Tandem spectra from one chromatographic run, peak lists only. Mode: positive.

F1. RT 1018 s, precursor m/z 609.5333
ProductMz | I(rel)
354.8933 | 100
381.1481 | 88
591.3430 | 64
551.1440 | 63
449.2398 | 61
254.0843 | 56
457.2577 | 53
552.2494 | 45
589.5208 | 42
467.1158 | 40
480.1032 | 33
421.1705 | 31
426.9594 | 30
592.4990 | 30
547.1160 | 29
592.2405 | 28
271.8966 | 28
607.1796 | 28
450.0529 | 26
355.0558 | 26
572.0532 | 26
590.4102 | 25

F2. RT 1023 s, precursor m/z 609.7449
ProductMz | I(rel)
591.3499 | 100
552.0939 | 63
479.2419 | 39
228.0223 | 36
589.3342 | 34
352.3053 | 32
551.2307 | 30
498.2248 | 30
354.8044 | 28
563.2096 | 28
355.0255 | 26
536.1156 | 24
294.9905 | 24
436.0222 | 21
373.8795 | 21
519.4288 | 20
485.0846 | 18
607.4429 | 18
409.2736 | 17
276.9905 | 17
549.0529 | 17
592.2117 | 16

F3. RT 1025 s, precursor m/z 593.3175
ProductMz | I(rel)
574.3824 | 100
575.1255 | 81
382.0223 | 68
218.8835 | 65
591.3081 | 56
547.3128 | 53
558.3019 | 47
199.0302 | 40
538.1159 | 38
464.0219 | 34
453.0303 | 34
574.1442 | 28
576.6810 | 28
490.0534 | 27
374.7718 | 26
226.9023 | 25
484.3033 | 25
576.3331 | 25
578.1154 | 25
311.1158 | 24
346.8656 | 23
257.0217 | 22

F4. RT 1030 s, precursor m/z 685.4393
ProductMz | I(rel)
666.6310 | 100
667.6541 | 41
428.8615 | 15
648.6126 | 9
668.5993 | 5
354.8516 | 5
429.8492 | 5
649.6758 | 4
282.1565 | 3
444.8410 | 3
620.4070 | 2
356.0655 | 2
513.1595 | 2

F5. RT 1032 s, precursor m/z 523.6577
ProductMz | I(rel)
506.4349 | 100
487.1418 | 50
479.0331 | 39
258.9383 | 33
505.1810 | 31
404.6789 | 30
440.7719 | 29
449.7123 | 28
477.0227 | 28
232.0533 | 28
282.9832 | 28
270.0722 | 27
489.2093 | 27
503.2091 | 25
345.9906 | 19
479.2135 | 18
504.0547 | 17
265.1155 | 17
416.0530 | 16
520.4908 | 16
182.8141 | 14
444.9600 | 14

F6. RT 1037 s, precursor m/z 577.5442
ProductMz | I(rel)
311.2097 | 100
561.2222 | 86
575.3202 | 79
558.2212 | 62
247.0805 | 55
436.9905 | 49
320.9625 | 44
560.3479 | 44
569.6167 | 44
471.1155 | 43
540.9296 | 41
535.0215 | 40
313.1212 | 39
276.1471 | 37
531.1856 | 36
534.8196 | 35
178.0514 | 32
559.3620 | 29
446.9594 | 29
552.9410 | 27
303.3032 | 24
301.2715 | 23

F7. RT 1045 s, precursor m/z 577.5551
ProductMz | I(rel)
559.3821 | 100
558.9285 | 95
575.3717 | 86
554.5848 | 86
538.6797 | 79
342.2738 | 76
560.2416 | 69
276.1790 | 63
313.2200 | 62
309.1465 | 59
318.9910 | 52
503.4013 | 50
277.1469 | 48
265.0327 | 46
403.4598 | 46
519.2764 | 43
249.0840 | 41
519.0729 | 38
365.1781 | 37
447.0838 | 36
558.1467 | 34
575.1508 | 32

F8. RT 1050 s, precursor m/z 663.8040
ProductMz | I(rel)
551.2144 | 100
523.4421 | 98
607.2928 | 86
552.2377 | 65
608.3729 | 33
495.1546 | 30
496.1522 | 17
549.1978 | 11
543.5842 | 7
596.8674 | 6
581.2166 | 6
592.7419 | 5
646.5358 | 5
584.3586 | 5
435.8049 | 5
410.3032 | 5
581.7910 | 4
585.1648 | 4
336.1461 | 4
627.6880 | 4
501.2087 | 3
618.3654 | 3

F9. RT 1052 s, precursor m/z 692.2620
ProductMz | I(rel)
551.4368 | 100
549.4225 | 58
550.3676 | 21
552.4609 | 15
571.1826 | 5
493.2114 | 2
611.4745 | 2

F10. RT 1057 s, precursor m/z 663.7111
ProductMz | I(rel)
607.3256 | 100
551.2417 | 90
523.3839 | 54
495.1567 | 21
608.3138 | 19
552.2108 | 18
620.4003 | 11
496.0436 | 10
336.0471 | 7
549.1514 | 6
645.3267 | 5
565.5217 | 4
553.0230 | 4
551.8066 | 4
643.8570 | 4
615.2719 | 4
563.4282 | 3
553.6655 | 3
451.8971 | 2
354.0216 | 2
612.7760 | 2
562.2789 | 2

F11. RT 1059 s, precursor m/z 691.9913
ProductMz | I(rel)
551.4403 | 100
549.4384 | 70
550.3959 | 30
576.4586 | 4
297.7717 | 3
522.5217 | 3
672.2116 | 3
661.5532 | 3
611.3500 | 3
550.8521 | 3
673.0106 | 2
408.9906 | 2
640.7720 | 2
590.4910 | 2

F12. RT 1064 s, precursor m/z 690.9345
ProductMz | I(rel)
549.4407 | 100
550.4512 | 22
571.3174 | 14
519.5219 | 8
672.2412 | 7
572.1781 | 7
337.0240 | 6
463.1179 | 6
668.9905 | 5
483.0530 | 5
586.8657 | 4
343.8030 | 4
625.1183 | 4
627.0225 | 4
648.8660 | 3
630.7722 | 3
567.7429 | 3
540.4904 | 3
593.4288 | 3
666.6593 | 3
687.8657 | 2

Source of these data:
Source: Fungi
Mass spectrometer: amaZon X
Preparation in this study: Crude extracts of fungal strains in pure culture analysed by UPLC-ESI-MS/MS on an amaZon X ion trap.
Study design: Crude extracts of many fungal strains isolated from plant root endosphere were profiled by UPLC-ESI-MS/MS for chemotaxonomy. Each run is a different strain in pure culture.
Material: crude extract of pure fungal culture
Setting: root endosphere isolate
Method: UPLC-ESI-MS/MS, amaZon X
Data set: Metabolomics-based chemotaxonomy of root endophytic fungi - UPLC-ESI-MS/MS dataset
